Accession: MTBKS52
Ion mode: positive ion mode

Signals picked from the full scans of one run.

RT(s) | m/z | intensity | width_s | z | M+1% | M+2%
293 | 875.020 | 2.1e1 | 4 | - | - | -
293 | 1563.455 | 1.5e1 | 4 | - | - | -
293 | 1094.049 | 1.2e1 | 3 | - | - | -
293 | 177.061 | 5.5e1 | 5 | - | - | -
293 | 413.564 | 1.0e1 | 5 | - | - | -
294 | 413.072 | 3.6e1 | 3 | - | - | -
294 | 649.095 | 2.8e1 | 5 | - | - | -
294 | 875.623 | 1.5e1 | 3 | - | - | -
294 | 625.187 | 3.8e1 | 5 | - | - | -
296 | 677.205 | 4.4e1 | 4 | - | - | -
296 | 251.184 | 1.9e1 | 6 | - | - | -
296 | 110.022 | 1.0e1 | 3 | - | - | -
297 | 207.073 | 4.8e1 | 5 | - | - | -
297 | 577.156 | 4.7e1 | 4 | - | - | -
297 | 582.152 | 1.8e1 | 4 | - | - | -
297 | 514.288 | 1.8e1 | 5 | - | - | -
297 | 182.986 | 1.4e1 | 6 | - | - | -
297 | 725.249 | 1.1e1 | 2 | - | - | -
298 | 394.212 | 1.7e1 | 5 | - | - | -
298 | 624.291 | 3.6e1 | 6 | - | - | -
298 | 182.996 | 1.0e1 | 5 | - | - | -
299 | 112.019 | 1.8e1 | 10 | - | - | -
299 | 946.299 | 2.5e1 | 5 | - | - | -
300 | 211.137 | 3.0e1 | 4 | - | - | -
300 | 534.218 | 2.7e1 | 5 | - | - | -
300 | 267.164 | 3.4e1 | 5 | - | - | -
300 | 102.097 | 2.1e1 | 3 | - | - | -
301 | 569.820 | 5.9e1 | 3 | 2 | 52 | -
301 | 437.151 | 4.2e1 | 3 | - | - | -
301 | 820.395 | 1.5e1 | 3 | - | - | -
301 | 823.955 | 8.9e0 | 6 | - | - | -
301 | 493.148 | 2.6e1 | 4 | - | - | -
301 | 189.094 | 1.7e1 | 3 | - | - | -
301 | 465.236 | 1.7e1 | 5 | - | - | -
302 | 209.158 | 4.6e1 | 4 | - | - | -
302 | 419.140 | 1.7e1 | 4 | - | - | -
302 | 673.191 | 1.6e1 | 3 | - | - | -
303 | 111.022 | 3.3e1 | 18 | - | - | -
303 | 111.982 | 1.3e1 | 4 | - | - | -
303 | 589.197 | 5.5e1 | 3 | - | - | -
303 | 130.969 | 3.1e1 | 6 | - | - | -
303 | 185.988 | 1.1e1 | 3 | - | - | -
304 | 787.212 | 1.7e1 | 3 | - | - | -
304 | 110.022 | 1.1e1 | 9 | - | - | -
305 | 579.184 | 3.9e1 | 3 | - | - | -
305 | 102.098 | 2.6e1 | 3 | - | - | -
305 | 130.972 | 3.0e1 | 4 | - | - | -
305 | 689.206 | 2.7e1 | 4 | - | - | -
305 | 348.095 | 1.5e1 | 2 | - | - | -
306 | 307.110 | 5.6e1 | 3 | - | - | -
306 | 447.192 | 5.2e1 | 4 | - | - | -
306 | 833.217 | 3.8e1 | 3 | - | - | -
306 | 128.958 | 2.5e1 | 11 | - | - | -
306 | 145.054 | 1.7e1 | 3 | - | - | -
306 | 177.060 | 4.2e1 | 3 | - | - | -
306 | 289.104 | 2.6e1 | 2 | - | - | -
307 | 838.753 | 3.3e1 | 3 | - | - | -
307 | 155.012 | 2.5e1 | 4 | - | - | -
307 | 839.072 | 2.5e1 | 3 | - | - | -
307 | 838.401 | 2.4e1 | 4 | - | - | -
307 | 479.123 | 2.4e1 | 3 | - | - | -
307 | 757.224 | 9.1e0 | 4 | - | - | -
308 | 795.138 | 3.2e1 | 2 | - | - | -
308 | 789.211 | 2.7e1 | 4 | - | - | -
308 | 209.157 | 1.5e1 | 3 | - | - | -
308 | 285.176 | 3.7e1 | 6 | - | - | -
308 | 128.956 | 2.9e1 | 6 | - | - | -
309 | 771.694 | 1.6e1 | 5 | - | - | -
309 | 519.243 | 5.5e1 | 6 | - | - | -
309 | 542.324 | 1.8e1 | 4 | - | - | -
309 | 804.238 | 1.4e1 | 5 | - | - | -
310 | 267.171 | 1.2e1 | 4 | - | - | -
311 | 535.117 | 4.3e1 | 2 | - | - | -
311 | 824.156 | 1.4e1 | 4 | - | - | -
311 | 655.191 | 4.9e1 | 6 | - | - | -
311 | 155.003 | 2.0e1 | 4 | - | - | -
311 | 539.246 | 1.4e1 | 6 | - | - | -
312 | 325.142 | 3.4e1 | 3 | - | - | -
312 | 271.070 | 3.0e1 | 3 | - | - | -
313 | 786.733 | 1.4e1 | 4 | - | - | -
313 | 625.193 | 2.9e1 | 5 | - | - | -
314 | 105.036 | 4.0e1 | 3 | - | - | -
314 | 114.974 | 1.5e1 | 4 | - | - | -
314 | 401.169 | 3.3e1 | 3 | - | - | -
314 | 123.047 | 2.8e1 | 4 | - | - | -
314 | 551.261 | 1.3e1 | 3 | - | - | -
316 | 155.007 | 2.0e1 | 7 | - | - | -
316 | 742.215 | 1.4e1 | 3 | - | - | -
316 | 898.136 | 1.0e1 | 4 | - | - | -
317 | 829.185 | 5.5e1 | 5 | - | - | -
317 | 1477.408 | 3.7e1 | 3 | - | - | -
317 | 593.060 | 2.0e1 | 4 | - | - | -
317 | 112.018 | 1.1e1 | 5 | - | - | -
317 | 493.666 | 3.9e1 | 4 | - | - | -
317 | 633.100 | 1.2e1 | 4 | - | - | -
318 | 588.080 | 4.5e1 | 6 | - | - | -
318 | 758.195 | 3.9e1 | 3 | - | - | -
318 | 1532.290 | 3.1e1 | 3 | - | - | -
318 | 1007.260 | 2.9e1 | 4 | - | - | -
318 | 332.088 | 2.8e1 | 4 | - | - | -
318 | 546.046 | 1.1e1 | 5 | - | - | -
318 | 509.135 | 2.5e1 | 5 | - | - | -
319 | 525.128 | 5.2e1 | 6 | - | - | -
319 | 102.095 | 2.0e1 | 12 | - | - | -
319 | 1011.222 | 1.5e1 | 4 | - | - | -
319 | 169.984 | 9.5e0 | 3 | - | - | -
320 | 507.119 | 3.2e1 | 4 | - | - | -
320 | 211.097 | 1.2e1 | 4 | - | - | -
320 | 351.082 | 4.2e1 | 4 | - | - | -
320 | 871.259 | 1.0e1 | 4 | - | - | -
321 | 195.141 | 5.7e1 | 4 | - | - | -
321 | 133.103 | 1.9e1 | 2 | - | - | -
322 | 700.189 | 1.5e1 | 5 | - | - | -
322 | 853.406 | 7.6e0 | 3 | - | - | -
324 | 112.020 | 2.0e1 | 5 | - | - | -
324 | 185.115 | 1.1e1 | 4 | - | - | -
324 | 102.017 | 7.7e0 | 4 | - | - | -
325 | 182.985 | 2.0e1 | 6 | - | - | -
325 | 479.124 | 1.3e1 | 3 | - | - | -
325 | 449.109 | 2.4e1 | 3 | - | - | -
325 | 890.574 | 2.1e1 | 6 | - | - | -
325 | 201.014 | 1.7e1 | 12 | - | - | -
325 | 177.066 | 9.0e0 | 5 | - | - | -
326 | 128.956 | 3.0e1 | 8 | - | - | -
326 | 186.956 | 1.5e1 | 3 | - | - | -
326 | 625.193 | 1.2e1 | 6 | - | - | -
327 | 169.982 | 9.1e0 | 11 | - | - | -
327 | 660.209 | 5.1e1 | 4 | - | - | -
327 | 891.062 | 2.0e1 | 5 | - | - | -
327 | 149.029 | 1.4e1 | 5 | - | - | -
328 | 130.969 | 2.8e1 | 7 | - | - | -
328 | 891.094 | 2.7e1 | 4 | - | - | -
328 | 891.345 | 1.4e1 | 3 | - | - | -
329 | 128.959 | 2.8e1 | 3 | - | - | -
329 | 890.838 | 2.7e1 | 11 | - | - | -
329 | 890.319 | 2.6e1 | 5 | - | - | -
329 | 100.512 | 1.2e1 | 8 | - | - | -
329 | 1187.101 | 8.1e0 | 8 | - | - | -
329 | 883.267 | 3.2e1 | 8 | - | - | -
330 | 175.151 | 2.8e1 | 5 | - | - | -
330 | 963.291 | 2.8e1 | 4 | - | - | -
330 | 595.172 | 1.3e1 | 3 | - | - | -
330 | 588.087 | 9.1e0 | 5 | - | - | -
331 | 755.245 | 4.6e1 | 5 | - | - | -
332 | 130.973 | 3.4e1 | 5 | - | - | -
332 | 890.066 | 1.8e1 | 3 | - | - | -
332 | 823.082 | 1.1e1 | 4 | - | - | -
332 | 115.964 | 9.1e0 | 5 | - | - | -
333 | 836.266 | 3.7e1 | 3 | - | - | -
333 | 711.168 | 1.4e1 | 6 | - | - | -
333 | 891.579 | 1.3e1 | 5 | - | - | -
333 | 111.982 | 1.2e1 | 4 | - | - | -
333 | 890.590 | 2.9e1 | 14 | - | - | -
333 | 158.003 | 1.2e1 | 4 | - | - | -
334 | 285.181 | 4.3e1 | 4 | - | - | -
335 | 890.342 | 2.8e1 | 4 | - | - | -
335 | 793.207 | 1.3e1 | 4 | - | - | -
335 | 582.192 | 1.0e1 | 6 | - | - | -
336 | 497.212 | 2.9e1 | 4 | - | - | -
336 | 130.969 | 2.9e1 | 5 | - | - | -
336 | 743.233 | 1.8e1 | 4 | - | - | -
336 | 177.050 | 8.1e0 | 7 | - | - | -
337 | 112.020 | 2.4e1 | 12 | - | - | -
338 | 491.129 | 2.5e1 | 4 | - | - | -
338 | 401.166 | 1.4e1 | 5 | - | - | -
338 | 868.277 | 1.1e1 | 4 | - | - | -
338 | 949.293 | 1.5e1 | 5 | - | - | -
338 | 185.989 | 1.2e1 | 5 | - | - | -
339 | 720.225 | 4.8e1 | 4 | 1 | 40 | -
339 | 111.984 | 1.6e1 | 8 | - | - | -
340 | 769.201 | 5.7e1 | 6 | - | - | -
340 | 997.297 | 1.6e1 | 4 | - | - | -
340 | 169.981 | 1.1e1 | 2 | - | - | -
340 | 1186.772 | 9.1e0 | 6 | - | - | -
340 | 143.971 | 8.1e0 | 5 | - | - | -
340 | 128.954 | 3.6e1 | 17 | - | - | -
340 | 494.140 | 1.7e1 | 6 | - | - | -
340 | 979.277 | 1.2e1 | 7 | - | - | -
341 | 102.093 | 2.1e1 | 11 | - | - | -
342 | 770.213 | 3.9e1 | 5 | - | - | -
342 | 130.972 | 3.1e1 | 5 | - | - | -
342 | 891.075 | 1.8e1 | 8 | - | - | -
342 | 515.259 | 3.3e1 | 3 | - | - | -
342 | 726.243 | 2.6e1 | 5 | - | - | -
343 | 580.137 | 3.5e1 | 3 | - | - | -
343 | 130.972 | 3.2e1 | 14 | - | - | -
344 | 155.001 | 3.1e1 | 5 | - | - | -
344 | 821.312 | 2.1e1 | 5 | - | - | -
344 | 458.729 | 1.4e1 | 3 | - | - | -
345 | 201.014 | 2.2e1 | 6 | - | - | -
345 | 461.203 | 1.6e1 | 3 | - | - | -
346 | 739.247 | 3.0e1 | 2 | - | - | -
347 | 331.088 | 4.7e1 | 6 | - | - | -
347 | 549.131 | 4.3e1 | 4 | - | - | -
347 | 1049.772 | 1.6e1 | 4 | - | - | -
347 | 115.973 | 1.1e1 | 2 | - | - | -
348 | 186.964 | 1.8e1 | 6 | - | - | -
348 | 635.279 | 1.6e1 | 5 | - | - | -
348 | 111.980 | 1.5e1 | 3 | - | - | -
348 | 128.958 | 3.9e1 | 9 | - | - | -
348 | 110.021 | 1.8e1 | 10 | - | - | -
349 | 271.196 | 2.9e1 | 3 | - | - | -
349 | 659.182 | 1.9e1 | 3 | - | - | -
349 | 115.967 | 1.3e1 | 3 | - | - | -
349 | 558.173 | 4.9e1 | 4 | - | - | -
349 | 155.006 | 3.3e1 | 4 | - | - | -
349 | 890.076 | 1.1e1 | 5 | - | - | -
352 | 493.136 | 2.7e1 | 4 | - | - | -
352 | 102.095 | 2.1e1 | 6 | - | - | -
352 | 890.345 | 1.8e1 | 5 | - | - | -
353 | 139.044 | 4.8e1 | 4 | - | - | -
353 | 121.030 | 2.2e1 | 3 | - | - | -
353 | 233.989 | 1.4e1 | 4 | - | - | -
353 | 1547.059 | 8.5e0 | 5 | - | - | -
354 | 831.240 | 2.9e1 | 4 | - | - | -
354 | 689.200 | 3.6e1 | 4 | - | - | -
355 | 358.155 | 2.5e1 | 5 | - | - | -
355 | 1528.094 | 1.4e1 | 2 | - | - | -
356 | 358.146 | 4.1e1 | 4 | - | - | -
356 | 341.143 | 2.6e1 | 5 | - | - | -
356 | 659.209 | 2.1e1 | 2 | - | - | -
356 | 169.984 | 1.2e1 | 5 | - | - | -
357 | 493.145 | 2.2e1 | 4 | - | - | -
357 | 746.205 | 1.7e1 | 5 | - | - | -
358 | 685.184 | 2.7e1 | 4 | - | - | -
358 | 659.185 | 1.0e1 | 2 | - | - | -
359 | 193.129 | 5.7e1 | 3 | - | - | -
359 | 707.224 | 3.7e1 | 7 | - | - | -
359 | 130.968 | 2.4e1 | 4 | - | - | -
359 | 741.201 | 1.3e1 | 4 | - | - | -
360 | 182.992 | 1.3e1 | 5 | - | - | -
360 | 100.512 | 1.1e1 | 9 | - | - | -
361 | 1494.621 | 9.1e0 | 3 | - | - | -
361 | 707.234 | 3.1e1 | 8 | - | - | -
361 | 130.971 | 3.0e1 | 5 | - | - | -
361 | 935.260 | 1.4e1 | 4 | - | - | -
362 | 631.168 | 4.5e1 | 3 | - | - | -
362 | 102.093 | 2.8e1 | 11 | - | - | -
362 | 128.956 | 4.2e1 | 8 | - | - | -
362 | 701.192 | 2.5e1 | 5 | - | - | -
363 | 271.200 | 1.9e1 | 3 | - | - | -
363 | 111.987 | 1.6e1 | 9 | - | - | -
363 | 1123.050 | 2.2e1 | 4 | - | - | -
364 | 182.987 | 1.7e1 | 4 | - | - | -
364 | 761.197 | 3.2e1 | 7 | - | - | -
365 | 493.140 | 1.6e1 | 8 | - | - | -
366 | 331.093 | 3.6e1 | 8 | - | - | -
366 | 629.134 | 3.5e1 | 5 | - | - | -
366 | 130.968 | 3.3e1 | 4 | - | - | -
368 | 817.252 | 2.0e1 | 10 | - | - | -
368 | 186.963 | 2.9e1 | 16 | - | - | -
368 | 669.182 | 2.6e1 | 3 | - | - | -
369 | 111.983 | 1.4e1 | 5 | - | - | -
372 | 557.168 | 4.8e1 | 5 | - | - | -
372 | 644.174 | 1.1e1 | 3 | - | - | -
373 | 801.232 | 1.7e1 | 4 | - | - | -
373 | 824.336 | 1.4e1 | 3 | - | - | -
373 | 442.265 | 1.4e1 | 4 | - | - | -
374 | 111.987 | 1.6e1 | 8 | - | - | -
374 | 139.994 | 1.0e1 | 4 | - | - | -
374 | 545.170 | 9.8e0 | 10 | - | - | -
374 | 100.508 | 1.0e1 | 4 | - | - | -
375 | 271.199 | 1.9e1 | 5 | - | - | -
375 | 708.243 | 1.0e1 | 4 | - | - | -
376 | 690.216 | 3.8e1 | 3 | - | - | -
376 | 509.152 | 2.5e1 | 3 | - | - | -
376 | 115.970 | 1.0e1 | 4 | - | - | -
376 | 707.218 | 3.3e1 | 3 | - | - | -
377 | 431.144 | 4.1e1 | 3 | - | - | -
378 | 186.964 | 2.7e1 | 6 | - | - | -
378 | 482.316 | 2.2e1 | 4 | - | - | -
378 | 331.088 | 2.0e1 | 4 | - | - | -
378 | 182.989 | 2.0e1 | 12 | - | - | -
379 | 613.166 | 4.6e1 | 4 | - | - | -
379 | 433.141 | 1.1e1 | 4 | - | - | -
380 | 481.328 | 4.1e1 | 6 | - | - | -
380 | 714.298 | 1.6e1 | 5 | - | - | -
380 | 1461.472 | 1.4e1 | 5 | - | - | -
380 | 169.981 | 1.3e1 | 8 | - | - | -
380 | 139.963 | 8.6e0 | 3 | - | - | -
381 | 447.227 | 3.0e1 | 3 | - | - | -
381 | 457.121 | 2.5e1 | 3 | - | - | -
381 | 115.966 | 1.0e1 | 5 | - | - | -
381 | 127.048 | 9.1e0 | 6 | - | - | -
381 | 159.970 | 8.1e0 | 6 | - | - | -
382 | 493.134 | 1.4e1 | 5 | - | - | -
382 | 442.263 | 3.7e1 | 5 | - | - | -
382 | 764.503 | 1.2e1 | 4 | - | - | -
383 | 810.283 | 4.6e1 | 4 | - | - | -
383 | 824.303 | 3.7e1 | 4 | - | - | -
383 | 281.231 | 2.7e1 | 6 | - | - | -
383 | 858.263 | 1.1e1 | 3 | - | - | -
384 | 547.300 | 5.0e1 | 5 | - | - | -
384 | 177.059 | 2.5e1 | 3 | - | - | -
384 | 555.146 | 1.4e1 | 5 | - | - | -
384 | 110.022 | 1.9e1 | 17 | - | - | -
385 | 171.996 | 1.2e1 | 7 | - | - | -
385 | 102.094 | 1.6e1 | 5 | - | - | -
385 | 149.135 | 1.0e1 | 4 | - | - | -
386 | 117.960 | 1.0e1 | 4 | - | - | -
386 | 545.173 | 8.7e0 | 5 | - | - | -
387 | 730.226 | 1.7e1 | 4 | - | - | -
387 | 670.185 | 1.4e1 | 5 | - | - | -
387 | 112.020 | 2.1e1 | 8 | - | - | -
388 | 169.979 | 1.0e1 | 4 | - | - | -
389 | 128.956 | 4.4e1 | 21 | - | - | -
389 | 477.290 | 1.5e1 | 9 | - | - | -
391 | 111.989 | 1.9e1 | 6 | - | - | -
392 | 699.205 | 3.6e1 | 3 | - | - | -
392 | 155.000 | 2.5e1 | 5 | - | - | -
392 | 675.233 | 1.3e1 | 4 | - | - | -
393 | 186.963 | 2.8e1 | 3 | - | - | -
393 | 143.960 | 8.1e0 | 5 | - | - | -
393 | 130.975 | 3.0e1 | 4 | - | - | -
394 | 155.007 | 3.2e1 | 6 | - | - | -
394 | 102.093 | 2.1e1 | 9 | - | - | -
394 | 853.261 | 9.1e0 | 3 | - | - | -
395 | 142.972 | 8.1e0 | 5 | - | - | -
395 | 800.306 | 2.4e1 | 3 | - | - | -
395 | 112.016 | 2.4e1 | 7 | - | - | -
395 | 764.428 | 1.7e1 | 7 | - | - | -
395 | 100.511 | 1.4e1 | 17 | - | - | -
395 | 171.994 | 1.1e1 | 4 | - | - | -
396 | 549.308 | 4.7e1 | 6 | - | - | -
397 | 283.245 | 9.1e0 | 6 | - | - | -
397 | 859.379 | 2.5e1 | 3 | - | - | -
397 | 158.008 | 8.5e0 | 5 | - | - | -
398 | 854.416 | 2.0e1 | 5 | - | - | -
399 | 110.020 | 1.6e1 | 7 | - | - | -
399 | 115.967 | 1.4e1 | 3 | - | - | -
399 | 155.003 | 3.2e1 | 3 | - | - | -
399 | 102.022 | 1.0e1 | 5 | - | - | -
400 | 703.306 | 2.8e1 | 5 | - | - | -
402 | 477.287 | 4.7e1 | 9 | - | - | -
402 | 111.982 | 1.3e1 | 3 | - | - | -
402 | 159.966 | 7.4e0 | 4 | - | - | -
402 | 154.998 | 2.8e1 | 4 | - | - | -
402 | 115.971 | 1.8e1 | 6 | - | - | -
402 | 100.511 | 1.2e1 | 3 | - | - | -
402 | 139.998 | 1.1e1 | 6 | - | - | -
403 | 201.013 | 2.3e1 | 5 | - | - | -
403 | 478.300 | 1.5e1 | 4 | - | - | -
403 | 112.019 | 2.7e1 | 32 | - | - | -
403 | 186.960 | 2.4e1 | 13 | - | - | -
403 | 145.933 | 1.0e1 | 6 | - | - | -
404 | 155.005 | 3.6e1 | 6 | - | - | -
404 | 158.005 | 1.5e1 | 4 | - | - | -
405 | 1461.392 | 9.1e0 | 4 | - | - | -
405 | 478.281 | 1.0e1 | 4 | - | - | -
406 | 114.969 | 9.2e0 | 3 | - | - | -
406 | 130.971 | 3.6e1 | 16 | - | - | -
407 | 111.988 | 2.2e1 | 8 | - | - | -
407 | 184.990 | 1.0e1 | 9 | - | - | -
407 | 803.270 | 8.1e0 | 4 | - | - | -
408 | 102.094 | 2.3e1 | 17 | - | - | -
409 | 201.018 | 2.2e1 | 6 | - | - | -
409 | 158.012 | 1.3e1 | 10 | - | - | -
410 | 115.968 | 1.7e1 | 5 | - | - | -
411 | 186.956 | 2.2e1 | 4 | - | - | -
411 | 130.972 | 3.7e1 | 12 | - | - | -
414 | 169.986 | 1.5e1 | 11 | - | - | -
415 | 201.017 | 2.4e1 | 12 | - | - | -
416 | 186.966 | 2.7e1 | 5 | - | - | -
417 | 115.968 | 1.3e1 | 4 | - | - | -
419 | 498.163 | 2.3e1 | 4 | - | - | -
419 | 110.024 | 1.4e1 | 5 | - | - | -
419 | 126.969 | 7.4e0 | 4 | - | - | -
419 | 145.933 | 1.2e1 | 6 | - | - | -
419 | 115.973 | 1.1e1 | 6 | - | - | -
419 | 847.238 | 8.1e0 | 5 | - | - | -
420 | 211.139 | 1.7e1 | 5 | - | - | -
420 | 599.320 | 3.8e1 | 4 | - | - | -
421 | 155.008 | 2.6e1 | 3 | - | - | -
421 | 111.523 | 1.2e1 | 18 | - | - | -
422 | 182.987 | 2.0e1 | 4 | - | - | -
422 | 110.021 | 1.6e1 | 10 | - | - | -
423 | 715.082 | 2.0e1 | 6 | - | - | -
423 | 601.337 | 1.9e1 | 6 | - | - | -
424 | 430.004 | 2.5e1 | 2 | - | - | -
425 | 839.267 | 1.0e1 | 5 | - | - | -
425 | 115.961 | 1.1e1 | 5 | - | - | -
427 | 719.378 | 1.5e1 | 5 | - | - | -
427 | 171.996 | 9.1e0 | 7 | - | - | -
427 | 365.138 | 4.6e1 | 5 | - | - | -
427 | 382.152 | 1.7e1 | 5 | - | - | -
427 | 178.134 | 9.1e0 | 3 | - | - | -
427 | 815.273 | 9.1e0 | 6 | - | - | -
427 | 121.104 | 9.0e0 | 3 | - | - | -
428 | 257.199 | 5.5e1 | 5 | - | - | -
428 | 213.154 | 4.3e1 | 5 | - | - | -
428 | 367.196 | 4.1e1 | 8 | - | - | -
428 | 385.162 | 5.8e1 | 4 | - | - | -
428 | 681.420 | 3.0e1 | 5 | - | - | -
428 | 133.104 | 2.4e1 | 5 | - | - | -
428 | 135.124 | 2.3e1 | 3 | - | - | -
428 | 258.207 | 1.2e1 | 3 | - | - | -
429 | 720.413 | 1.2e1 | 4 | - | - | -
430 | 495.296 | 3.0e1 | 5 | - | - | -
430 | 133.108 | 2.4e1 | 5 | - | - | -
431 | 698.359 | 2.7e1 | 5 | - | - | -
